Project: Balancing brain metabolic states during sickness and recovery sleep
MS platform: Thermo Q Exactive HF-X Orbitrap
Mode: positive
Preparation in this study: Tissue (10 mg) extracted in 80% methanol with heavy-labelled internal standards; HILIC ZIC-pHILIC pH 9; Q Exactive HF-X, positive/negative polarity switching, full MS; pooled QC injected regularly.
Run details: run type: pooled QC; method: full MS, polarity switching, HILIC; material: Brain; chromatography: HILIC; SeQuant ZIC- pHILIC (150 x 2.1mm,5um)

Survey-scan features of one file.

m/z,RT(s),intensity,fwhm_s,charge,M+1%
85.0760,5,1.5e6,5,-,-
194.0846,10,4.8e6,7,-,-
239.1389,10,4.6e6,23,-,-
85.0760,14,1.5e6,5,-,-
98.0713,14,1.3e6,5,-,-
110.0713,14,8.8e5,5,-,-
122.0713,14,4.9e5,5,-,-
97.0761,14,4.7e5,5,-,-
103.0866,14,4.0e5,6,-,-
135.1016,18,3.2e6,17,-,-
103.0866,20,5.6e5,6,-,-
98.0713,23,1.9e6,5,-,-
112.0869,23,9.4e5,5,-,-
110.0713,23,7.8e5,5,-,-
122.0713,23,5.7e5,5,-,-
97.0761,23,4.9e5,5,-,-
137.0822,23,3.5e5,7,-,-
136.0870,23,3.1e5,6,-,-
194.0846,28,4.8e6,13,-,-
86.0600,29,9.6e5,5,-,-
125.0709,37,3.7e6,13,-,-
85.0760,37,1.1e6,5,-,-
140.0818,40,6.4e5,5,-,-
113.0709,40,6.3e5,59,-,-
137.0822,40,4.4e5,6,-,-
165.0771,40,3.5e5,8,-,-
149.0822,40,3.4e5,7,-,-
125.0822,40,3.4e5,5,-,-
138.0662,40,3.4e5,5,-,-
152.0819,40,3.2e5,5,-,-
239.1389,49,4.5e6,40,-,-
163.0978,49,2.9e5,14,-,-
109.0760,49,2.6e5,7,-,-
98.0713,50,1.2e6,7,-,-
112.0869,50,1.0e6,7,-,-
110.0713,50,9.0e5,6,-,-
126.1025,50,6.7e5,7,-,-
122.0713,50,6.1e5,5,-,-
97.0760,50,5.7e5,6,-,-
111.0917,50,4.8e5,5,-,-
151.0980,50,4.5e5,9,-,-
212.0899,50,3.2e5,49,-,-
136.0869,50,3.2e5,7,-,-
153.1134,50,2.7e5,7,-,-
135.1015,52,3.1e6,30,-,-
85.0759,53,3.1e6,5,-,-
103.0865,53,7.9e5,7,-,-
76.0392,53,3.1e5,7,-,-
111.0803,53,2.9e5,8,-,-
85.0760,58,2.6e6,5,-,-
98.0713,58,1.9e6,5,-,-
110.0713,58,1.2e6,5,-,-
112.0869,58,1.1e6,5,-,-
122.0712,58,6.6e5,5,-,-
84.0556,58,6.0e5,5,-,-
97.0760,58,5.7e5,5,-,-
136.0869,58,3.4e5,6,-,-
137.0822,58,3.4e5,6,-,-
125.0821,58,2.8e5,6,-,-
163.0978,58,2.7e5,5,-,-
101.0345,58,2.7e5,5,-,-
124.0969,66,2.1e6,8,-,-
194.0845,70,5.1e6,6,-,-
212.0893,70,2.9e5,33,-,-
578.3598,72,2.7e5,5,-,-
385.2734,73,5.8e6,9,1,23
419.2342,73,3.7e5,7,-,-
491.2916,73,3.5e5,7,2,44
440.2672,73,2.6e5,8,-,-
475.2968,74,2.1e6,7,1,30
884.5431,74,1.6e6,9,1,71
577.5186,74,1.6e6,8,1,39
361.2733,74,1.1e6,36,1,22
492.3234,74,9.8e5,8,1,29
263.0079,74,5.0e5,8,-,-
290.1889,74,4.3e5,8,-,-
766.5587,74,3.8e5,7,1,43
384.5816,74,3.8e5,7,-,-
460.2933,74,3.5e5,7,-,-
860.5425,74,2.7e5,8,1,63
627.5345,76,3.2e6,8,1,45
515.2894,76,2.5e6,8,1,23
599.5030,76,1.7e6,9,1,45
788.5431,76,1.5e6,8,1,48
625.5187,76,1.4e6,9,1,38
551.3340,76,1.2e6,9,1,31
790.5590,76,1.2e6,7,1,41
904.5904,76,1.0e6,7,1,57
880.5115,76,8.7e5,7,1,51
812.5431,76,8.5e5,8,1,51
834.5273,76,7.8e5,9,1,51
352.2972,76,6.8e5,8,-,-
469.3285,76,6.3e5,8,1,24
434.7799,76,5.4e5,10,2,45
902.5748,76,4.3e5,8,1,53
876.5592,76,3.9e5,8,1,49
350.2066,76,3.8e5,8,2,36
603.5343,76,3.6e5,11,1,46
92.9476,76,3.6e5,6,-,-
840.5750,76,3.6e5,8,1,53
532.3162,76,3.3e5,8,-,-
339.2891,77,1.7e6,19,1,21
651.5343,77,8.8e5,9,1,47
762.5270,77,5.3e5,8,1,40
887.5644,77,4.4e5,7,1,55
554.3068,77,3.9e5,9,-,-
466.1754,77,3.8e5,9,-,-
557.2873,77,3.7e5,8,-,-
82.9892,77,3.7e5,7,-,-
644.3918,77,3.6e5,8,-,-
808.5118,77,3.1e5,7,-,-
337.2734,77,3.1e5,10,-,-
343.1988,77,2.7e5,7,-,-
311.2577,77,2.5e5,9,-,-
346.2738,78,9.8e5,6,1,25
322.2739,78,6.4e5,6,-,-
449.1486,78,4.2e5,6,-,-
548.3344,79,2.2e6,9,1,29
293.1907,79,1.4e6,10,-,-
520.3031,79,1.0e6,9,-,-
504.3081,79,9.1e5,9,-,-
532.3396,79,9.0e5,8,1,32
530.3239,79,6.7e5,8,1,28
546.3188,79,5.9e5,7,-,-
316.2845,79,4.1e5,6,-,-
319.2265,79,4.0e5,6,-,-
616.3605,79,3.5e5,7,-,-
588.3652,79,3.3e5,7,-,-
253.2160,79,3.0e5,6,-,-
585.3742,79,3.0e5,6,-,-
417.3361,79,2.9e5,6,-,-
399.3254,79,2.7e5,4,-,-
107.0488,80,1.4e6,4,-,-
295.1902,80,9.9e5,6,-,-
562.3500,80,9.1e5,9,-,-
297.2422,80,7.3e5,7,-,-
271.2266,80,5.8e5,6,-,-
303.2316,80,5.0e5,6,-,-
295.2267,80,4.8e5,4,-,-
315.1952,80,3.7e5,4,-,-
776.5586,81,5.0e6,7,1,59
774.5427,81,4.4e6,7,1,48
750.5438,81,3.8e6,7,1,42
766.5390,81,3.6e6,6,1,52
790.5376,81,3.2e6,6,1,47
752.5590,81,2.8e6,9,1,54
728.5583,81,2.5e6,6,1,48
740.5220,81,2.2e6,7,1,55
744.5535,81,2.1e6,8,1,43
724.5270,81,2.0e6,6,1,50
714.4980,81,1.8e6,8,1,52
702.5428,81,1.2e6,7,-,-
607.5659,81,1.1e6,4,-,-
718.5371,81,8.9e5,4,-,-
417.1586,81,7.3e5,7,-,-
836.5222,81,5.0e5,4,-,-
779.5772,81,4.9e5,4,-,-
286.2012,81,3.8e5,4,-,-
663.4533,82,5.8e6,7,1,45
79.4952,82,4.8e6,7,-,-
259.1690,82,3.3e6,8,-,-
712.4527,82,2.8e6,7,1,27
178.6174,82,2.7e6,8,-,-
621.3101,82,2.3e6,8,-,-
141.0658,82,2.0e6,8,-,-
680.4794,82,1.7e6,7,1,45
178.8657,82,1.5e6,7,-,-
698.4985,82,1.4e6,21,1,57
638.3354,82,1.4e6,8,-,-
924.2691,82,1.4e6,8,1,88
178.8682,82,1.1e6,8,-,-
205.1223,82,8.5e5,8,-,-
416.2267,82,7.8e5,9,-,-
641.3788,82,7.0e5,4,-,-
70.8102,82,6.5e5,4,-,-
429.0885,83,5.7e6,10,1,31
356.0684,83,5.5e6,8,-,-
107.0491,83,4.5e6,7,-,-
850.2503,83,4.3e6,9,1,76
357.0666,83,4.1e6,8,1,19
536.1651,83,4.0e6,9,1,36
363.1911,83,3.6e6,8,1,22
178.6149,83,3.1e6,8,-,-
79.4960,83,2.9e6,7,-,-
531.2738,83,2.3e6,14,-,-
519.1387,83,2.0e6,8,-,-
455.1810,83,1.5e6,9,-,-
610.1834,83,1.4e6,7,-,-
657.3744,83,1.4e6,9,-,-
537.1490,83,1.4e6,7,-,-
746.4575,83,1.3e6,11,1,50
548.3005,83,1.3e6,7,-,-
250.0380,83,1.3e6,10,-,-
359.0280,83,1.2e6,8,-,-
227.0396,83,1.1e6,4,-,-
601.3115,83,9.9e5,9,-,-
219.1740,83,9.1e5,23,-,-
593.1572,83,7.0e5,6,-,-
224.0631,84,5.6e6,12,-,-
322.0774,84,5.5e6,11,1,16
391.2839,84,4.9e6,11,1,36
190.0714,84,4.8e6,9,-,-
298.0816,84,3.8e6,11,-,-
248.0588,84,3.6e6,7,-,-
462.1462,84,2.1e6,16,1,47
300.0610,84,1.8e6,11,-,-
503.1069,84,1.4e6,11,-,-
300.1983,84,1.4e6,9,-,-
226.0425,84,1.4e6,10,-,-
373.0804,84,1.3e6,6,-,-
597.5558,84,1.1e6,11,-,-
308.0252,84,1.1e6,6,-,-
301.0582,84,1.0e6,7,-,-
468.3443,84,8.4e5,4,-,-
382.0442,84,7.5e5,7,-,-
728.4474,84,5.6e5,6,-,-
199.0365,86,5.6e6,20,-,-
312.3258,86,5.3e6,19,-,-
389.1113,86,5.3e6,9,1,26
399.2504,86,4.8e6,11,1,22
281.0511,86,4.7e6,10,-,-
120.0888,86,4.2e6,4,-,-
149.0449,86,3.4e6,10,-,-
285.2917,86,3.3e6,11,-,-
490.4014,86,2.3e6,11,-,-
167.0554,86,1.9e6,9,-,-
420.2529,86,1.8e6,9,-,-
440.4093,86,1.6e6,13,1,45
285.0092,86,1.6e6,10,-,-
920.5917,86,1.2e6,7,-,-
397.2713,86,9.1e5,23,-,-
546.3993,86,8.8e5,4,-,-
581.2416,86,7.2e5,9,-,-
577.4135,86,6.9e5,7,-,-
593.9440,86,5.8e5,7,-,-
325.1391,87,5.9e6,17,-,-
338.3414,87,4.6e6,21,1,28
643.6060,87,3.8e6,19,-,-
742.6356,87,3.2e6,26,1,54
98.9841,87,2.9e6,19,-,-
332.1193,87,2.8e6,10,-,-
532.3838,87,2.3e6,11,-,-
249.2574,87,2.2e6,20,-,-
406.1381,87,2.0e6,9,-,-
123.1167,87,1.7e6,22,-,-
326.3050,87,1.7e6,20,-,-
488.3578,87,1.6e6,12,-,-
285.2785,87,1.6e6,21,-,-
284.3158,87,1.4e6,18,-,-
714.6040,87,1.3e6,19,-,-
444.3314,87,1.2e6,19,-,-
282.0506,87,1.1e6,8,-,-
396.3103,87,1.0e6,13,-,-
468.4409,87,1.0e6,11,-,-
444.4408,87,1.0e6,8,-,-
458.4198,87,9.2e5,8,-,-
163.0753,87,8.7e5,26,-,-
89.8274,87,7.8e5,10,-,-
85.3248,87,7.7e5,6,-,-
89.8282,87,7.5e5,9,-,-
571.4283,87,6.6e5,7,-,-
390.3209,88,3.9e6,12,-,-
133.0646,88,2.5e6,7,-,-
381.2017,88,2.5e6,14,-,-
84.5086,88,2.1e6,11,-,-
345.2745,88,2.0e6,13,-,-
620.4363,88,2.0e6,12,-,-
81.0698,88,1.7e6,20,-,-
84.6193,88,1.4e6,11,-,-
747.6084,88,1.2e6,10,-,-
375.3102,88,1.1e6,8,-,-
115.0542,88,1.1e6,10,-,-
854.5680,88,1.1e6,8,-,-
746.5684,88,1.0e6,14,-,-
590.4259,88,9.8e5,7,-,-
424.3627,88,9.6e5,4,-,-
190.1465,88,9.2e5,19,-,-
830.5684,88,9.1e5,13,-,-
221.1170,88,8.4e5,12,-,-
834.6005,89,6.0e6,14,1,66
284.2825,89,5.7e6,20,-,-
348.3105,89,5.6e6,20,1,29
95.0855,89,4.8e6,22,-,-
84.5078,89,3.6e6,11,-,-
118.0651,89,2.6e6,21,-,-
379.2839,89,2.2e6,17,-,-
576.4099,89,2.1e6,12,-,-
373.2946,89,2.0e6,12,-,-
117.0698,89,1.9e6,14,-,-
298.3103,89,1.8e6,18,-,-
209.1536,89,1.7e6,10,-,-
415.3413,89,1.3e6,14,-,-
86.9505,89,1.1e6,13,-,-
313.3289,89,1.1e6,22,-,-
570.2821,89,1.0e6,9,-,-
708.4885,89,1.0e6,11,-,-
72.0439,89,8.9e5,17,-,-
119.0960,89,8.9e5,14,-,-
89.6172,89,8.1e5,9,-,-
111.0804,89,7.6e5,45,-,-
353.2659,89,7.4e5,14,-,-
621.6290,89,6.2e5,8,-,-
278.2117,89,6.1e5,14,-,-
381.2972,90,4.7e6,23,-,-
706.5372,90,2.0e6,13,1,54
432.2240,90,1.9e6,10,-,-
432.2540,90,1.8e6,9,-,-
453.2588,90,1.8e6,9,-,-
253.2525,90,1.7e6,9,-,-
263.2367,90,1.6e6,12,-,-
147.0651,90,1.5e6,9,-,-
159.0652,90,1.3e6,10,-,-
141.8936,90,1.2e6,17,-,-
111.0440,90,1.1e6,25,-,-
83.0491,90,1.1e6,19,-,-
804.5523,90,1.0e6,11,-,-
468.3891,90,7.7e5,11,-,-
85.1263,90,5.6e5,8,-,-
642.6026,91,5.5e6,21,-,-
103.8023,91,4.8e6,16,-,-
105.0699,91,3.8e6,16,-,-
296.2581,91,3.3e6,14,-,-
71.3231,91,3.3e6,20,-,-
133.0647,91,3.0e6,9,-,-
846.4416,91,2.5e6,12,1,43
357.2996,91,2.3e6,17,-,-
104.0620,91,2.3e6,10,-,-
746.6051,91,2.0e6,12,-,-
149.0597,91,1.8e6,14,-,-
312.2529,91,1.7e6,14,-,-
798.5313,91,1.4e6,11,-,-
108.0888,91,1.3e6,10,-,-
104.0531,91,1.3e6,13,-,-
326.1424,91,1.1e6,18,-,-
404.2065,91,1.1e6,17,-,-
226.2164,91,9.3e5,14,-,-
191.1429,91,9.3e5,7,-,-
450.3789,91,9.2e5,17,-,-
279.2316,91,8.4e5,17,-,-
108.3097,91,8.3e5,13,-,-
108.3087,91,8.2e5,14,-,-
440.2110,91,8.1e5,7,-,-
400.3056,91,7.2e5,8,-,-
256.2305,91,7.1e5,14,-,-
344.2216,91,6.7e5,12,-,-
85.0284,91,6.0e5,13,-,-
270.2789,92,5.0e6,18,1,16
397.2006,92,4.6e6,12,-,-
250.1801,92,4.1e6,9,-,-
108.0578,92,3.0e6,14,-,-
71.3238,92,2.7e6,20,-,-
103.0542,92,1.8e6,17,-,-
614.5715,92,1.7e6,20,-,-
170.1175,92,1.7e6,14,-,-
254.2476,92,1.5e6,17,-,-
780.5529,92,1.4e6,12,1,79
72.0431,92,1.2e6,18,-,-
243.6845,92,1.2e6,13,-,-
299.1485,92,1.2e6,13,-,-
242.2476,92,1.1e6,10,-,-
227.2005,92,8.7e5,16,-,-
391.3245,92,8.2e5,13,-,-
256.2962,92,7.8e5,16,-,-
226.1800,93,4.7e6,18,-,-
415.1948,93,4.6e6,14,-,-
295.1173,93,4.3e6,14,-,-
415.1980,93,4.0e6,13,-,-
228.2321,93,3.5e6,13,-,-
565.5663,93,3.2e6,10,1,38
297.2899,93,3.2e6,18,1,27
236.1127,93,3.2e6,13,-,-
387.1800,93,2.5e6,11,-,-
108.0589,93,2.3e6,16,-,-
415.1456,93,2.3e6,13,-,-
316.2844,93,2.3e6,16,-,-
299.2578,93,2.2e6,13,-,-
387.1927,93,2.1e6,11,-,-
284.2685,93,1.8e6,23,-,-
285.6933,93,1.7e6,7,-,-
285.2605,93,1.7e6,17,-,-
153.0910,93,1.7e6,17,-,-
104.0520,93,1.6e6,16,-,-
282.9062,93,1.6e6,7,-,-
511.5193,93,1.5e6,13,-,-
263.1274,93,1.3e6,21,-,-
276.2321,93,1.2e6,17,-,-
190.1439,93,1.1e6,19,-,-
553.5662,93,1.1e6,10,-,-
95.0491,93,1.1e6,28,-,-
212.2008,93,1.0e6,13,-,-
650.4384,93,7.2e5,14,-,-
169.1222,93,6.7e5,19,-,-
699.5023,93,5.8e5,7,-,-
153.1273,93,5.1e5,18,-,-
316.2117,95,4.0e6,10,-,-
244.1906,95,3.5e6,7,-,-
270.2428,95,2.5e6,11,-,-
260.1855,95,2.0e6,10,-,-
458.2341,95,2.0e6,14,-,-
518.2744,95,1.6e6,12,-,-
